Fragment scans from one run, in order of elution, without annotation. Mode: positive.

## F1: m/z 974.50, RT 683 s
	880.259;52
	919.481;42
	942.155;49
	951.498;54
	952.462;92
	955.476;64
	958.088;64
	959.466;57
	960.275;64
	962.505;40
	963.411;50
	963.847;57
	964.884;43
	965.488;100
	965.891;64
	966.427;47
	968.500;57
	971.458;36
	972.697;65
	974.500;68

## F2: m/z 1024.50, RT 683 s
	992.424;41
	1001.045;55
	1001.291;60
	1002.231;58
	1002.613;69
	1003.573;60
	1003.965;49
	1004.496;52
	1004.624;66
	1004.884;44
	1005.237;38
	1005.478;61
	1007.509;44
	1009.671;82
	1010.534;64
	1011.534;80
	1011.880;39
	1013.399;83
	1014.477;44
	1015.105;39
	1015.549;92
	1015.826;94
	1015.996;50
	1016.449;69
	1016.657;69
	1018.659;50
	1020.266;61
	1021.130;42
	1021.285;56
	1021.400;44
	1021.579;100
	1021.727;53
	1022.774;64

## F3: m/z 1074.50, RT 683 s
	806.398;39
	1044.505;46
	1051.137;42
	1051.303;39
	1051.813;65
	1052.302;69
	1052.827;79
	1053.117;42
	1055.341;51
	1057.464;42
	1058.538;100
	1058.913;37
	1059.802;35
	1061.574;33
	1066.348;35
	1066.552;32
	1069.228;56
	1069.360;37
	1070.316;35
	1071.577;51
	1071.805;42

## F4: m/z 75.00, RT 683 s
	51.025;1
	53.002;14
	55.054;12
	56.048;5
	59.050;100
	60.051;9
	60.079;7
	61.028;3
	61.042;11
	69.046;14
	70.065;3
	72.047;3
	72.080;7

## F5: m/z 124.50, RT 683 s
	55.055;10
	57.045;10
	58.066;66
	59.050;71
	59.073;29
	61.033;6
	65.039;24
	66.041;8
	68.982;6
	69.069;8
	70.065;20
	72.082;30
	73.064;25
	74.057;9
	77.038;41
	78.038;7
	79.055;7
	80.048;7
	84.046;16
	84.082;8
	84.959;11
	86.098;11
	88.025;6
	91.055;24
	93.061;16
	94.062;13
	103.054;26
	107.073;17
	108.080;23
	109.010;10
	114.092;9
	115.058;15
	116.067;9
	118.088;100
	121.031;19
	122.094;13

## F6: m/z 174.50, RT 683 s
	55.017;5
	65.038;2
	69.069;2
	77.037;2
	79.055;2
	81.071;2
	83.047;3
	84.959;3
	91.054;2
	103.052;3
	107.050;2
	109.068;2
	120.080;6
	125.984;3
	128.053;2
	129.070;5
	130.064;100
	131.065;13
	133.064;4
	135.042;4
	136.073;2
	137.065;2
	144.085;3
	145.062;2
	146.079;2
	147.116;2
	148.109;2
	149.021;8
	150.048;2
	156.079;5
	159.066;4
	162.113;5
	163.036;4
	165.122;3
	172.076;11
	172.105;3

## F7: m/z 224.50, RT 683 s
	55.053;20
	69.068;21
	73.063;12
	77.037;14
	79.055;12
	81.068;12
	91.054;17
	95.083;12
	112.894;17
	119.083;13
	128.063;12
	130.066;28
	131.067;12
	135.116;12
	143.075;14
	145.102;14
	149.022;100
	150.026;16
	159.064;46
	163.145;15
	165.052;18
	165.135;16
	177.057;13
	181.155;26
	195.125;14
	200.174;15
	203.053;26
	203.141;24
	205.156;74
	206.157;18
	207.167;27
	208.115;12
	214.091;17
	217.106;17
	219.170;18
	220.178;20

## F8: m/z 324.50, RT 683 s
	89.056;30
	98.985;38
	112.895;100
	114.891;60
	151.092;59
	161.089;25
	191.121;22
	199.172;34
	200.176;28
	203.172;23
	212.846;26
	233.114;30
	262.170;26
	265.998;26
	269.190;58
	271.207;26
	273.148;26
	282.199;27
	283.201;60
	284.221;40
	291.218;34
	292.120;27
	299.138;41
	299.197;76
	301.131;34
	302.246;41
	303.171;62
	304.160;28
	307.234;90
	311.153;21
	311.188;32
	312.282;28
	313.167;32
	313.215;28
	315.233;28
	317.117;64

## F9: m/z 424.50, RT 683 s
	112.896;33
	149.024;15
	158.083;24
	161.128;17
	171.133;19
	175.148;16
	185.121;37
	189.135;15
	201.162;15
	207.034;27
	221.090;18
	229.160;18
	237.156;23
	255.197;16
	266.000;17
	295.105;24
	296.113;20
	309.254;16
	319.242;19
	337.257;66
	338.260;26
	355.261;31
	369.121;31
	387.255;21
	401.188;32
	405.218;80
	406.218;25
	409.199;48
	409.250;21
	410.265;21
	411.220;41
	412.285;100
	413.149;32
	413.294;28
	419.319;20
	421.232;19

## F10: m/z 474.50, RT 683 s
	147.062;8
	221.083;9
	253.197;6
	281.050;8
	295.098;7
	325.256;6
	335.232;14
	337.252;16
	338.256;8
	341.015;29
	342.019;9
	343.013;6
	353.245;12
	355.265;6
	369.122;11
	412.287;26
	426.290;11
	429.085;21
	430.088;11
	430.294;100
	431.083;6
	431.296;33
	432.301;9
	444.302;14
	445.118;34
	446.119;14
	446.292;10
	447.109;8
	448.301;14
	459.170;6
	461.183;6
	464.158;7
	464.296;16
	465.308;13
	466.317;19
	467.328;8

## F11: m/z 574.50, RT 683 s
	112.899;45
	114.894;27
	133.087;23
	159.106;22
	212.848;22
	260.763;29
	262.768;31
	266.001;33
	353.256;26
	407.275;41
	526.267;29
	540.234;23
	550.216;33
	550.327;27
	551.221;84
	552.220;66
	554.304;71
	555.243;42
	556.228;36
	557.124;30
	559.079;24
	559.336;30
	560.114;24
	561.345;45
	562.308;51
	563.290;93
	564.287;30
	565.321;24
	567.219;36
	567.299;100
	569.266;48
	570.274;24
	571.179;58
	571.269;24
	571.321;30
	572.279;30

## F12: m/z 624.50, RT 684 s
	133.085;7
	221.086;10
	223.087;7
	266.999;6
	281.051;11
	289.171;7
	345.144;9
	355.069;46
	356.068;20
	357.071;6
	371.113;6
	400.991;11
	401.986;7
	525.105;6
	542.242;14
	585.334;9
	606.369;7
	608.256;10
	608.377;8
	609.291;11
	610.176;100
	610.257;8
	611.192;34
	611.293;9
	612.176;26
	612.331;7
	613.187;23
	614.191;13
	614.341;8
	615.173;6
	616.185;6
	616.300;8
	617.171;11
	620.361;10
	621.260;8
	622.284;7

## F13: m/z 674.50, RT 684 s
	147.065;27
	221.077;41
	222.083;15
	223.082;19
	282.037;21
	320.716;29
	322.712;27
	341.017;62
	342.010;70
	349.099;19
	355.071;45
	357.062;14
	400.983;15
	429.089;70
	430.087;60
	431.095;75
	504.278;17
	526.254;34
	655.302;93
	656.386;39
	657.308;29
	658.375;19
	659.217;26
	659.355;68
	660.285;19
	661.305;32
	665.393;26
	666.331;26
	667.319;100
	669.333;26
	671.234;32
	672.210;52
	672.350;42

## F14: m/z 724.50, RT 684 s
	184.073;24
	322.725;14
	542.221;30
	543.232;35
	549.298;19
	584.505;19
	587.142;14
	690.407;24
	700.375;21
	701.373;100
	702.283;31
	703.551;16
	703.601;24
	705.279;21
	705.561;16
	708.426;21
	710.357;37
	711.381;21
	714.361;35
	715.325;16
	716.341;32
	717.067;21
	717.363;80
	719.410;32
	721.339;21
	722.495;21
	722.728;21
	724.489;54

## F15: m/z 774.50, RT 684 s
	217.117;8
	281.047;12
	542.214;7
	543.196;7
	543.258;6
	661.399;5
	686.370;6
	695.387;7
	696.374;9
	730.472;12
	731.471;10
	751.488;17
	752.441;6
	753.380;7
	755.319;16
	757.389;17
	758.211;25
	758.365;14
	759.226;9
	759.361;7
	759.459;8
	760.210;11
	760.932;100
	761.425;95
	761.930;26
	762.353;6
	762.427;16
	763.457;8
	766.421;10
	766.525;21
	768.374;15
	771.362;18
	771.908;24
	772.417;21
	772.908;20

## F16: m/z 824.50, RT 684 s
	217.120;8
	373.217;3
	547.290;3
	605.313;3
	679.356;3
	687.376;3
	705.353;4
	706.348;3
	734.890;4
	744.397;4
	791.404;4
	801.432;4
	809.461;82
	809.961;100
	810.463;51
	810.561;3
	810.966;23
	811.452;6
	815.682;6
	815.929;3
	816.182;5
	816.436;3
	817.411;5
	818.439;3
	820.449;10
	820.948;10
	821.429;10
	821.948;3
	822.430;4

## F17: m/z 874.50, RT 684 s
	476.273;4
	547.247;4
	605.322;6
	721.878;5
	722.379;4
	730.878;4
	731.889;4
	778.935;4
	788.437;4
	791.397;10
	792.424;4
	809.437;5
	852.973;90
	853.474;100
	853.977;58
	854.479;25
	854.981;9
	855.466;7
	856.463;6
	857.586;4
	860.439;4
	861.457;7
	862.425;5
	863.974;11
	864.467;12
	864.956;9
	865.463;7
	867.170;6
	868.246;4
	868.521;4
	871.946;54
	872.236;3
	872.450;60
	872.954;39

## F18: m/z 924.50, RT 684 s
	217.119;9
	806.401;6
	901.929;7
	902.436;13
	904.435;6
	905.136;6
	905.454;9
	905.838;9
	906.409;6
	907.470;18
	907.980;23
	908.476;10
	908.974;8
	909.389;7
	910.240;5
	910.520;6
	910.935;7
	911.495;6
	914.174;8
	914.704;11
	914.974;22
	915.219;31
	915.463;85
	915.713;6
	915.966;100
	916.463;58
	916.971;21
	917.479;27
	918.972;8
	919.458;7
	920.480;5
	920.696;10
	921.502;8
	921.871;6
	922.202;5

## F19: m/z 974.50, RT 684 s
	951.252;53
	951.503;46
	951.985;100
	952.462;46
	953.478;60
	954.169;53
	954.769;40
	954.945;43
	955.651;54
	956.323;46
	956.480;66
	957.870;40
	958.149;66
	958.592;40
	959.908;60
	960.457;43
	965.964;67
	967.277;40
	967.485;77
	968.984;71
	969.516;40
	969.601;67
	971.446;81
	971.594;54

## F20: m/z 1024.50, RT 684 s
	868.263;31
	926.195;53
	1001.055;33
	1001.274;58
	1001.548;44
	1004.544;44
	1004.947;38
	1005.570;93
	1007.555;38
	1009.239;30
	1009.566;50
	1010.228;38
	1011.054;38
	1011.549;94
	1012.514;33
	1013.590;89
	1014.267;44
	1014.611;47
	1015.264;41
	1015.408;55
	1015.581;63
	1015.642;33
	1015.828;39
	1016.209;50
	1016.440;33
	1016.531;44
	1017.742;33
	1018.444;61
	1020.950;39
	1021.310;78
	1021.432;39
	1021.543;80
	1021.837;30
	1022.538;100

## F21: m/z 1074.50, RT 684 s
	217.119;60
	705.369;49
	806.399;48
	1051.557;40
	1051.816;90
	1052.555;45
	1053.577;45
	1054.063;53
	1054.563;53
	1055.340;47
	1056.482;55
	1057.261;68
	1057.533;40
	1057.798;78
	1059.541;48
	1061.070;45
	1061.557;63
	1062.298;45
	1062.632;60
	1063.794;100
	1065.251;60
	1065.541;78
	1068.052;45
	1069.289;40
	1071.288;50
	1072.897;60

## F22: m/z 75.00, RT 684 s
	51.022;8
	53.001;10
	53.039;2
	54.041;6
	55.056;10
	56.049;5
	56.965;3
	58.047;3
	59.048;100
	60.078;5
	65.038;5
	69.044;17
	72.042;9
	72.078;6

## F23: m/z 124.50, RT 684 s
	51.021;2
	55.019;2
	55.054;7
	56.047;5
	58.027;4
	58.065;36
	59.049;38
	59.071;17
	60.043;4
	61.031;5
	65.037;17
	66.042;10
	69.068;5
	70.068;21
	72.081;16
	73.065;12
	77.038;8
	79.054;11
	80.049;9
	81.064;3
	84.041;11
	85.063;2
	86.093;3
	91.053;13
	103.048;6
	106.067;5
	107.066;3
	108.054;13
	109.007;11
	114.095;12
	115.050;8
	116.068;5
	118.086;100
	119.088;11
	121.024;21
	122.089;3

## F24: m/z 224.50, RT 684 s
	55.054;24
	57.069;14
	69.068;23
	85.064;17
	91.055;18
	95.084;16
	130.067;32
	133.099;14
	135.115;23
	143.090;23
	145.099;16
	149.024;100
	150.025;16
	159.065;39
	161.106;14
	163.079;14
	163.150;26
	165.054;37
	177.051;17
	177.130;14
	181.159;26
	183.120;16
	188.070;18
	195.131;20
	203.059;25
	204.067;22
	205.161;85
	206.166;14
	207.166;17
	209.125;19
	211.125;21
	214.090;21
	216.199;18
	217.108;24
	219.172;21
	220.182;35

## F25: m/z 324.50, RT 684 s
	98.985;30
	101.063;26
	111.117;28
	112.895;100
	114.893;50
	115.058;25
	124.982;27
	153.075;22
	174.993;24
	197.932;53
	199.166;38
	202.082;21
	212.850;33
	247.212;37
	253.009;33
	259.176;50
	283.183;25
	283.272;35
	301.140;23
	303.084;46
	305.205;21
	308.226;24
	309.183;29
	309.255;36
	310.196;21
	311.204;21
	312.241;21
	313.136;47
	313.193;42
	315.193;29
	317.127;40
	318.230;21
	318.310;21
	319.236;79
	321.133;27
	321.907;21

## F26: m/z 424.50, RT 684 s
	112.895;14
	116.887;10
	133.087;15
	147.067;15
	159.117;13
	173.129;13
	185.122;25
	200.164;11
	207.029;20
	209.133;10
	211.149;14
	221.084;16
	225.164;10
	281.210;10
	295.107;13
	295.259;14
	297.098;14
	309.257;17
	319.246;25
	337.257;71
	338.255;16
	341.013;20
	355.263;19
	400.265;14
	405.216;56
	406.222;11
	409.195;48
	409.249;12
	410.208;21
	411.208;25
	412.288;100
	413.201;27
	413.281;48
	415.170;25
	416.265;12
	417.229;10

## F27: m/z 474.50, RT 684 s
	112.895;7
	147.066;7
	207.028;9
	221.082;11
	319.242;12
	325.251;8
	335.233;6
	337.250;22
	338.249;7
	341.016;31
	342.017;10
	343.020;8
	353.243;7
	369.120;9
	370.117;7
	412.283;35
	413.283;10
	428.288;8
	429.089;18
	430.088;18
	430.294;100
	431.088;15
	431.296;29
	433.302;6
	444.308;11
	445.119;32
	446.120;10
	447.112;8
	448.305;24
	449.305;9
	462.148;8
	462.280;8
	464.299;16
	466.319;17
	467.317;10
	471.179;8

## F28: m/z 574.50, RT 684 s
	133.086;27
	221.086;34
	279.076;26
	281.059;27
	295.108;23
	296.102;23
	338.692;31
	391.279;22
	407.284;48
	510.282;82
	526.254;36
	540.224;42
	542.205;29
	548.306;26
	551.220;83
	551.273;42
	552.228;79
	553.247;24
	553.314;64
	555.292;48
	558.218;32
	559.276;37
	561.285;27
	561.330;32
	563.295;48
	565.215;69
	567.222;27
	567.278;70
	568.291;62
	569.299;49
	570.292;100
	571.306;43
	572.264;43

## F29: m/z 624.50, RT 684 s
	112.897;9
	207.031;7
	221.079;17
	267.000;20
	281.050;15
	295.093;12
	345.142;21
	355.066;77
	356.068;27
	357.068;14
	400.987;11
	407.275;11
	415.033;11
	542.227;17
	544.231;10
	597.461;9
	600.368;10
	603.174;10
	603.363;15
	604.281;9
	605.284;11
	607.227;16
	609.345;11
	610.185;100
	611.180;69
	612.182;53
	613.185;32
	613.317;18
	614.161;8
	614.484;14
	616.187;9
	616.305;9
	617.257;10
	620.399;11
	621.270;17
	622.342;8

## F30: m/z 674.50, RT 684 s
	221.095;29
	341.018;49
	342.024;29
	355.071;30
	356.067;27
	366.131;25
	429.090;75
	430.103;27
	526.257;39
	542.219;59
	543.240;39
	546.518;34
	652.385;46
	653.350;49
	655.329;59
	656.394;37
	657.239;96
	657.330;65
	658.351;43
	659.258;31
	661.434;49
	666.319;62
	666.372;28
	667.327;100
	668.334;50
	669.077;47
	669.337;50
	670.346;41
	671.193;63
	671.336;56
	671.432;44

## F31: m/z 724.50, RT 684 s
	167.098;22
	184.077;31
	537.290;17
	542.245;22
	547.301;22
	701.393;73
	702.417;100
	703.265;20
	703.589;35
	705.125;15
	706.418;20
	707.342;15
	707.385;15
	709.437;15
	710.389;20
	711.287;15
	711.873;20
	712.295;20
	713.309;25
	714.391;40
	714.924;15
	715.307;15
	717.396;15
	717.880;15
	718.671;20
	720.323;20
	720.412;41
	721.430;20
	722.352;15
	722.403;31

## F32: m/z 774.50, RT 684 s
	112.894;7
	217.117;6
	403.159;7
	617.377;15
	629.843;8
	632.500;10
	730.501;7
	750.383;7
	752.331;8
	752.431;24
	756.585;10
	756.858;13
	757.368;33
	758.208;23
	759.199;9
	759.377;7
	760.211;9
	760.934;87
	761.423;100
	761.930;22
	762.416;29
	762.924;9
	763.427;14
	764.452;8
	765.448;11
	767.579;11
	769.373;17
	770.516;21
	771.332;12
	771.919;20
	772.413;30
	772.905;8

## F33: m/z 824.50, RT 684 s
	217.118;6
	547.274;3
	605.330;3
	678.365;2
	678.856;3
	687.362;4
	687.868;2
	715.422;3
	734.894;3
	735.402;3
	743.918;3
	744.403;3
	791.390;3
	801.396;2
	802.443;3
	806.410;4
	809.455;100
	809.957;97
	810.457;59
	810.958;21
	811.463;5
	811.941;2
	815.929;3
	816.427;3
	820.438;14
	820.944;12
	821.439;6

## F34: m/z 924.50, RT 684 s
	217.117;33
	806.393;9
	867.468;9
	886.957;14
	901.906;20
	902.406;10
	903.447;12
	904.393;11
	905.489;10
	906.439;12
	907.480;28
	907.966;15
	908.486;16
	909.450;11
	909.910;19
	910.406;19
	910.944;11
	911.210;9
	912.324;12
	913.750;13
	914.210;14
	914.700;19
	914.964;30
	915.226;41
	915.464;100
	915.721;21
	915.971;88
	916.465;49
	916.967;31
	917.477;11
	917.997;10
	919.497;20
	920.457;14
	920.875;11
	920.958;11
	921.499;13

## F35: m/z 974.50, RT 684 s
	547.284;29
	902.182;44
	928.509;48
	951.499;89
	951.883;48
	952.275;48
	952.963;45
	954.307;48
	955.419;96
	956.100;38
	956.595;32
	956.742;48
	957.083;32
	958.180;64
	959.490;52
	960.299;51
	961.470;45
	961.540;32
	962.581;55
	963.455;100
	965.556;39
	966.262;32
	967.519;51
	968.239;39
	968.406;64
	969.531;32
	970.156;39

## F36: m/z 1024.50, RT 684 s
	1001.040;28
	1001.317;38
	1001.790;26
	1004.177;52
	1004.698;45
	1005.493;21
	1008.479;35
	1009.279;42
	1009.521;28
	1010.425;21
	1010.596;24
	1011.048;44
	1011.195;37
	1011.286;21
	1011.551;63
	1011.791;21
	1013.594;97
	1014.578;100
	1015.249;37
	1015.592;42
	1015.870;28
	1016.521;44
	1016.810;24
	1017.805;21
	1018.211;53
	1018.406;21
	1020.988;21
	1021.099;39
	1021.291;28
	1022.537;35
	1022.604;28

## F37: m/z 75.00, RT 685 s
	50.018;5
	51.020;4
	53.002;13
	53.036;7
	58.063;3
	59.048;100
	60.048;16
	60.078;7
	61.029;13
	61.041;3
	69.045;13
	70.062;7
	72.077;4

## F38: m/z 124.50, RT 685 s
	51.022;6
	53.039;5
	55.056;5
	58.064;34
	59.048;47
	59.071;12
	60.045;9
	60.987;5
	61.030;13
	65.038;24
	69.070;6
	70.065;11
	72.082;20
	73.065;19
	77.040;18
	84.044;4
	84.078;7
	86.095;6
	93.034;6
	93.060;6
	97.067;6
	103.053;7
	104.108;7
	105.073;7
	107.063;7
	108.080;12
	109.007;13
	114.093;18
	117.085;5
	118.087;100
	119.060;7
	119.091;10
	121.030;25
	121.087;9
	122.078;12
	122.095;11

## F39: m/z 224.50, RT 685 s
	55.055;14
	57.070;14
	67.055;21
	73.065;17
	83.085;22
	84.958;17
	91.054;31
	93.071;24
	97.103;17
	121.067;16
	129.068;18
	130.064;35
	131.087;20
	135.115;14
	141.002;23
	143.076;20
	147.065;14
	147.119;15
	149.024;100
	159.068;50
	163.112;16
	165.055;15
	167.084;20
	173.087;14
	177.056;28
	181.158;29
	189.131;19
	198.124;18
	199.170;20
	203.062;29
	203.136;18
	204.048;18
	205.162;80
	216.120;20
	219.171;17
	220.180;35

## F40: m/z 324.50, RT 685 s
	89.059;22
	95.089;22
	98.986;41
	112.895;100
	114.890;49
	117.068;51
	122.923;30
	130.071;28
	131.085;24
	133.096;51
	135.111;21
	149.097;28
	151.104;22
	177.116;24
	185.090;29
	189.133;33
	197.924;25
	199.172;39
	201.048;32
	203.039;21
	209.127;35
	255.111;24
	265.993;50
	284.118;31
	285.178;31
	287.191;28
	289.212;31
	303.190;37
	309.167;37
	310.204;74
	311.215;21
	313.146;27
	313.194;32
	315.141;70
	317.122;21
	321.128;38

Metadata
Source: Homo sapiens
Acquired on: TripleTOF 5600+
Clinical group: NASH without carcinoma
Material: serum
Method: SWATH positive mode
Project: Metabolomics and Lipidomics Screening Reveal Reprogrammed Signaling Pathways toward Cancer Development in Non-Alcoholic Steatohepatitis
